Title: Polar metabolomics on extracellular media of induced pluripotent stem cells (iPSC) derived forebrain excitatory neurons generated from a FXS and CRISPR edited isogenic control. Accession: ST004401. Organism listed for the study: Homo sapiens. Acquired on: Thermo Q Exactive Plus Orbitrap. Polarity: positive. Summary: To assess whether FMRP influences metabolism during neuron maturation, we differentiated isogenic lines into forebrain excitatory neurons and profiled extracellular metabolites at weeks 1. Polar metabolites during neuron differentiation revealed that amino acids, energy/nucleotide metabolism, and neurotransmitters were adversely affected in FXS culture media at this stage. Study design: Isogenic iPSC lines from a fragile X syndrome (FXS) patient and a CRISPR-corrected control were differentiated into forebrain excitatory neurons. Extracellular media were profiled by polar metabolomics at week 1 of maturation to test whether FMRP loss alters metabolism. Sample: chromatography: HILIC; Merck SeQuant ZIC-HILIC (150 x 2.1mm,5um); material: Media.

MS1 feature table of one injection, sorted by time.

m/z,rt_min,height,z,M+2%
116.002,10.62,2.5e4,-,-
136.112,10.62,2.2e4,-,-
150.077,10.64,3.9e4,-,-
166.098,10.64,3.2e4,-,-
105.114,10.64,2.9e4,-,-
103.087,10.64,2.8e4,-,-
95.086,10.64,2.4e4,-,-
143.011,10.64,2.3e4,-,-
281.939,10.64,2.1e4,-,-
236.957,10.64,2.1e4,-,-
128.954,10.66,3.3e5,-,-
124.041,10.66,1.2e5,-,-
168.102,10.66,3.1e4,-,-
180.138,10.66,2.6e4,-,-
405.199,10.66,2.1e4,-,-
105.074,10.66,2.1e4,-,-
208.170,10.69,3.2e4,-,-
134.118,10.71,1.1e5,-,-
118.082,10.71,8.0e4,-,-
155.982,10.71,4.1e4,-,-
111.069,10.71,3.0e4,-,-
220.040,10.71,2.8e4,-,-
170.129,10.71,2.4e4,-,-
251.160,10.74,3.0e4,-,-
227.103,10.74,2.6e4,-,-
303.921,10.74,2.4e4,-,-
216.066,10.74,2.1e4,-,-
556.968,10.76,3.1e4,-,-
234.918,10.76,3.0e4,-,-
164.082,10.76,2.8e4,-,-
171.959,10.76,2.8e4,-,-
250.093,10.76,2.5e4,-,-
142.052,10.76,2.5e4,-,-
417.376,10.76,2.2e4,-,-
168.065,10.76,1.9e4,-,-
203.150,10.79,1.0e5,-,-
322.951,10.79,7.0e4,-,-
320.001,10.79,6.8e4,-,-
341.983,10.79,5.9e4,-,-
357.961,10.79,4.4e4,-,-
335.979,10.79,3.9e4,-,-
199.015,10.79,3.3e4,-,-
232.040,10.79,2.0e4,-,-
119.090,10.81,4.7e5,-,-
257.006,10.81,2.9e5,1,-
300.969,10.81,2.5e5,-,-
137.082,10.81,3.8e4,-,-
120.081,10.83,4.3e5,-,-
156.070,10.83,4.9e4,-,-
274.032,10.83,3.1e4,-,-
164.107,10.83,2.3e4,-,-
156.071,10.86,4.6e4,-,-
252.144,10.86,3.7e4,-,-
236.164,10.86,3.2e4,-,-
118.075,10.86,3.1e4,-,-
140.082,10.88,5.4e5,-,-
73.077,10.88,9.3e4,-,-
118.083,10.88,7.3e4,-,-
429.278,10.88,3.3e4,-,-
113.035,10.88,2.3e4,-,-
135.092,10.88,2.1e4,-,-
224.979,10.91,6.5e4,-,-
240.956,10.91,6.3e4,-,-
107.061,10.91,5.8e4,-,-
316.952,10.91,3.4e4,-,-
111.044,10.91,3.2e4,-,-
120.056,10.91,3.1e4,-,-
297.907,10.91,2.9e4,-,-
159.100,10.91,2.4e4,-,-
373.322,10.91,2.0e4,-,-
70.066,10.93,2.9e5,-,-
278.987,10.93,2.5e5,-,-
420.918,10.93,5.1e4,-,-
398.937,10.93,3.5e4,-,-
179.118,10.93,2.9e4,-,-
283.165,10.93,2.2e4,-,-
84.056,10.93,1.9e4,-,-
260.001,10.96,8.8e4,-,-
162.076,10.96,3.8e4,-,-
338.924,10.96,3.8e4,-,-
309.964,10.96,3.6e4,-,-
300.645,10.96,3.3e4,-,-
379.896,10.96,3.2e4,-,-
300.119,10.96,2.9e4,-,-
206.025,10.96,2.8e4,-,-
214.082,10.96,2.8e4,-,-
257.149,10.96,2.4e4,-,-
188.107,10.96,1.7e4,-,-
239.106,10.98,1.7e5,1,-
183.965,10.98,6.8e4,-,-
198.080,10.98,4.9e4,-,-
118.092,10.98,4.7e4,-,-
354.026,10.98,3.6e4,-,-
220.916,10.98,3.0e4,-,-
104.037,10.98,2.5e4,-,-
292.942,11.00,1.0e5,-,-
296.097,11.00,4.5e4,-,-
470.143,11.00,3.6e4,-,-
282.082,11.00,2.9e4,-,-
292.103,11.00,2.3e4,-,-
147.076,11.00,2.3e4,-,-
278.202,11.00,1.8e4,-,-
174.076,11.03,8.9e4,-,-
214.099,11.03,8.2e4,-,-
276.964,11.03,4.6e4,-,-
470.881,11.03,4.2e4,-,-
215.094,11.03,3.7e4,-,-
167.082,11.03,2.8e4,-,-
212.164,11.03,2.2e4,-,-
212.105,11.05,5.9e4,-,-
190.071,11.05,4.9e4,-,-
192.033,11.05,4.2e4,-,-
236.985,11.05,4.0e4,-,-
350.932,11.05,3.6e4,-,-
475.836,11.05,3.3e4,-,-
209.129,11.05,3.1e4,-,-
391.958,11.05,2.6e4,-,-
172.146,11.05,2.3e4,-,-
170.093,11.05,2.0e4,-,-
104.071,11.08,3.5e5,-,-
166.014,11.08,5.0e4,-,-
130.050,11.08,4.4e4,-,-
396.913,11.08,4.3e4,-,-
120.093,11.08,3.6e4,-,-
481.903,11.08,3.5e4,-,-
146.027,11.08,3.5e4,-,-
252.977,11.08,3.3e4,-,-
486.858,11.08,2.9e4,-,-
134.081,11.08,2.8e4,-,-
232.169,11.08,2.6e4,-,-
154.053,11.08,2.4e4,-,-
81.070,11.08,1.8e4,-,-
168.069,11.10,3.8e5,-,-
182.085,11.10,8.0e4,-,-
212.087,11.10,5.3e4,-,-
285.964,11.10,3.6e4,-,-
257.932,11.10,3.1e4,-,-
294.118,11.10,2.8e4,-,-
183.113,11.10,2.5e4,-,-
133.028,11.10,2.0e4,-,-
131.086,11.13,3.9e5,-,-
262.888,11.13,2.0e5,-,-
366.909,11.13,5.3e4,-,-
465.925,11.13,4.3e4,-,-
401.869,11.13,3.8e4,-,-
371.864,11.13,3.1e4,-,-
376.820,11.13,2.7e4,-,-
135.077,11.13,2.6e4,-,-
202.997,11.15,1.1e5,-,-
297.897,11.15,8.4e4,-,-
382.837,11.15,4.7e4,-,-
103.055,11.15,3.5e4,-,-
417.846,11.15,3.5e4,-,-
160.097,11.15,2.9e4,-,-
71.069,11.15,2.8e4,-,-
202.108,11.15,2.5e4,-,-
259.169,11.15,2.1e4,-,-
164.092,11.15,1.7e4,-,-
123.055,11.17,5.3e5,-,-
139.018,11.17,4.1e5,-,-
142.939,11.17,3.5e5,-,-
164.128,11.17,9.6e4,-,-
212.084,11.17,6.9e4,-,-
244.023,11.17,6.4e4,-,-
213.123,11.17,3.9e4,-,-
281.920,11.17,3.7e4,-,-
405.913,11.17,3.1e4,-,-
228.123,11.17,2.4e4,-,-
181.097,11.17,2.3e4,-,-
154.061,11.17,2.1e4,-,-
324.217,11.17,2.0e4,-,-
75.100,11.20,3.9e5,-,-
149.023,11.20,3.3e5,-,-
218.975,11.20,1.2e5,-,-
118.082,11.20,9.2e4,-,-
221.008,11.20,3.4e4,-,-
241.180,11.20,2.7e4,-,-
113.035,11.20,2.3e4,-,-
316.952,11.20,2.3e4,-,-
285.200,11.20,2.0e4,-,-
224.979,11.22,8.3e4,-,-
210.113,11.22,4.7e4,-,-
284.870,11.22,3.9e4,-,-
297.907,11.22,3.1e4,-,-
122.060,11.22,2.0e4,-,-
164.921,11.25,2.1e5,-,-
240.957,11.25,7.3e4,-,-
223.945,11.25,4.8e4,-,-
170.118,11.25,3.4e4,-,-
146.060,11.25,2.6e4,-,-
179.118,11.25,2.5e4,-,-
319.879,11.25,2.2e4,-,-
156.083,11.27,3.9e4,-,-
239.923,11.27,2.8e4,-,-
187.108,11.27,2.7e4,-,-
190.134,11.27,2.4e4,-,-
232.169,11.27,2.3e4,-,-
132.056,11.27,2.0e4,-,-
111.056,11.30,4.8e5,-,-
75.100,11.30,4.3e5,-,-
204.913,11.30,3.7e4,-,-
156.070,11.30,3.2e4,-,-
206.025,11.30,3.2e4,-,-
74.091,11.30,3.0e4,-,-
262.897,11.30,2.6e4,-,-
160.076,11.30,2.2e4,-,-
238.144,11.30,2.1e4,-,-
250.093,11.30,2.1e4,-,-
275.175,11.30,1.8e4,-,-
112.087,11.32,4.3e5,-,-
118.075,11.32,2.8e4,-,-
180.138,11.32,2.5e4,-,-
196.133,11.32,2.1e4,-,-
303.911,11.32,1.8e4,-,-
156.150,11.37,2.9e4,-,-
203.184,11.37,2.4e4,-,-
97.085,11.37,2.1e4,-,-
104.071,11.39,3.7e5,-,-
183.975,11.39,2.6e4,-,-
182.118,11.39,2.0e4,-,-
203.007,11.42,1.3e5,-,-
218.984,11.42,1.3e5,-,-
113.091,11.42,3.3e4,-,-
188.129,11.42,3.1e4,-,-
177.958,11.42,2.6e4,-,-
285.200,11.42,1.8e4,-,-
100.025,11.44,3.0e4,-,-
104.037,11.44,2.6e4,-,-
120.093,11.44,1.6e4,-,-
223.955,11.47,7.0e4,-,-
220.925,11.47,6.2e4,-,-
257.930,11.47,3.3e4,-,-
200.041,11.47,3.2e4,-,-
186.149,11.47,2.9e4,-,-
240.171,11.47,2.4e4,-,-
341.983,11.47,2.2e4,-,-
320.001,11.47,2.2e4,-,-
184.133,11.47,2.0e4,-,-
179.093,11.47,1.9e4,-,-
183.113,11.47,1.9e4,-,-
100.112,11.49,3.8e5,-,-
142.948,11.49,2.0e5,-,-
164.930,11.49,1.7e5,-,-
119.086,11.49,1.1e5,-,-
405.199,11.49,3.1e4,-,-
176.924,11.49,2.8e4,-,-
297.916,11.49,2.7e4,-,-
322.951,11.49,2.4e4,-,-
234.149,11.49,2.0e4,-,-
119.093,11.49,1.6e4,-,-
75.100,11.51,4.6e5,-,-
95.086,11.51,3.3e4,-,-
189.160,11.51,2.6e4,-,-
147.065,11.51,2.5e4,-,-
211.952,11.51,2.1e4,-,-
324.217,11.51,2.0e4,-,-
201.973,11.54,7.8e4,-,-
276.975,11.54,2.6e4,-,-
94.046,11.54,1.8e4,-,-
188.107,11.54,1.8e4,-,-
143.118,11.56,3.0e4,-,-
156.083,11.56,2.4e4,-,-
232.040,11.56,2.1e4,-,-
160.181,11.56,1.9e4,-,-
284.889,11.56,1.9e4,-,-
189.123,11.59,3.1e4,-,-
260.912,11.59,2.4e4,-,-
262.907,11.61,4.1e4,-,-
212.033,11.61,3.0e4,-,-
250.093,11.61,2.2e4,-,-
123.081,11.61,1.9e4,-,-
146.060,11.61,1.9e4,-,-
116.127,11.64,2.2e4,-,-
81.070,11.64,2.0e4,-,-
173.165,11.66,2.7e4,-,-
316.188,11.66,2.3e4,-,-
174.112,11.66,2.1e4,-,-
167.082,11.66,2.1e4,-,-
358.233,11.66,1.8e4,-,-
133.097,11.68,2.3e5,-,-
74.103,11.68,3.3e4,-,-
118.074,11.68,3.2e4,-,-
118.099,11.68,2.8e4,-,-
198.124,11.68,2.1e4,-,-
239.932,11.71,5.4e4,-,-
168.946,11.73,3.0e4,-,-
213.123,11.73,2.9e4,-,-
300.645,11.73,2.8e4,-,-
169.072,11.73,1.8e4,-,-
157.108,11.76,8.3e4,-,-
221.017,11.76,2.4e4,-,-
126.103,11.76,2.3e4,-,-
88.079,11.76,2.2e4,-,-
291.068,11.76,2.1e4,-,-
274.057,11.76,2.1e4,-,-
124.112,11.78,3.2e4,-,-
260.880,11.78,2.7e4,-,-
341.983,11.78,2.6e4,-,-
303.921,11.78,2.3e4,-,-
190.134,11.78,1.8e4,-,-
155.982,11.81,5.1e4,-,-
159.100,11.81,2.4e4,-,-
205.004,11.81,2.3e4,-,-
165.070,11.83,2.1e4,-,-
238.144,11.83,1.9e4,-,-
188.107,11.83,1.7e4,-,-
217.950,11.85,1.1e5,-,-
128.144,11.85,2.8e4,-,-
183.169,11.85,2.0e4,-,-
226.904,11.85,2.0e4,-,-
96.081,11.88,2.3e5,-,-
198.906,11.88,3.9e4,-,-
429.279,11.88,2.8e4,-,-
162.076,11.88,2.7e4,-,-
283.165,11.88,2.3e4,-,-
134.081,11.88,2.3e4,-,-
168.113,11.88,2.0e4,-,-
104.071,11.90,3.6e5,-,-
70.066,11.90,2.9e5,-,-
118.083,11.90,7.3e4,-,-
153.066,11.90,2.6e4,-,-
126.128,11.90,2.1e4,-,-
212.986,11.90,1.9e4,-,-
235.180,11.90,1.8e4,-,-
141.051,11.93,2.0e5,-,-
156.042,11.93,1.3e5,-,-
203.956,11.93,3.7e4,-,-
215.158,11.93,3.3e4,-,-
130.050,11.93,2.0e4,-,-
203.107,11.93,1.8e4,-,-
74.061,11.95,2.0e5,-,-
96.958,11.95,7.5e4,-,-
120.972,11.95,6.6e4,-,-
144.928,11.95,4.9e4,-,-
171.959,11.95,4.7e4,-,-
149.071,11.95,2.6e4,-,-
354.036,11.95,2.6e4,-,-
202.108,11.95,2.6e4,-,-
177.958,11.95,2.5e4,-,-
97.085,11.95,2.4e4,-,-
195.113,11.95,2.3e4,-,-
167.093,11.95,2.2e4,-,-
186.912,11.97,5.0e4,-,-
244.902,11.97,2.6e4,-,-
166.975,11.97,2.6e4,-,-
104.037,11.97,2.1e4,-,-
179.118,11.97,2.0e4,-,-
142.098,11.97,1.9e4,-,-
181.031,12.00,4.0e4,-,-
199.015,12.00,3.5e4,-,-
106.053,12.00,3.1e4,-,-
291.068,12.00,2.3e4,-,-
227.103,12.02,2.2e4,-,-
221.017,12.02,2.0e4,-,-
122.007,12.05,1.0e5,-,-
118.083,12.05,7.0e4,-,-
268.893,12.05,2.8e4,-,-
212.164,12.05,1.8e4,-,-
220.887,12.05,1.7e4,-,-
97.076,12.07,1.7e5,-,-
121.065,12.07,2.5e4,-,-
324.217,12.07,2.0e4,-,-
132.056,12.07,2.0e4,-,-
85.051,12.07,1.9e4,-,-
104.071,12.10,3.5e5,-,-
226.936,12.10,3.8e4,-,-
118.075,12.10,3.1e4,-,-
197.008,12.12,6.3e4,-,-
238.898,12.12,4.8e4,-,-
203.184,12.12,2.7e4,-,-
182.081,12.12,2.2e4,-,-
275.175,12.12,2.0e4,-,-
119.093,12.12,1.8e4,-,-
280.162,12.14,3.3e4,-,-
236.897,12.14,2.8e4,-,-
235.181,12.14,2.3e4,-,-
174.112,12.14,2.1e4,-,-
87.045,12.14,1.9e4,-,-
136.950,12.17,7.8e4,-,-
208.170,12.17,3.3e4,-,-
115.050,12.17,3.2e4,-,-
238.180,12.17,2.5e4,-,-
211.952,12.17,2.2e4,-,-
150.066,12.17,1.9e4,-,-
236.073,12.17,1.6e4,-,-
162.929,12.19,6.9e4,-,-
354.035,12.19,2.0e4,-,-
124.041,12.22,1.4e5,-,-
118.082,12.22,7.6e4,-,-
260.912,12.22,3.2e4,-,-
71.061,12.22,2.5e4,-,-
242.175,12.22,2.3e4,-,-
158.137,12.22,2.2e4,-,-
303.921,12.22,1.9e4,-,-
154.948,12.22,1.8e4,-,-
146.060,12.22,1.7e4,-,-
97.076,12.24,1.9e5,-,-
202.922,12.24,1.1e5,-,-
74.095,12.24,7.0e4,-,-
195.974,12.24,6.0e4,-,-
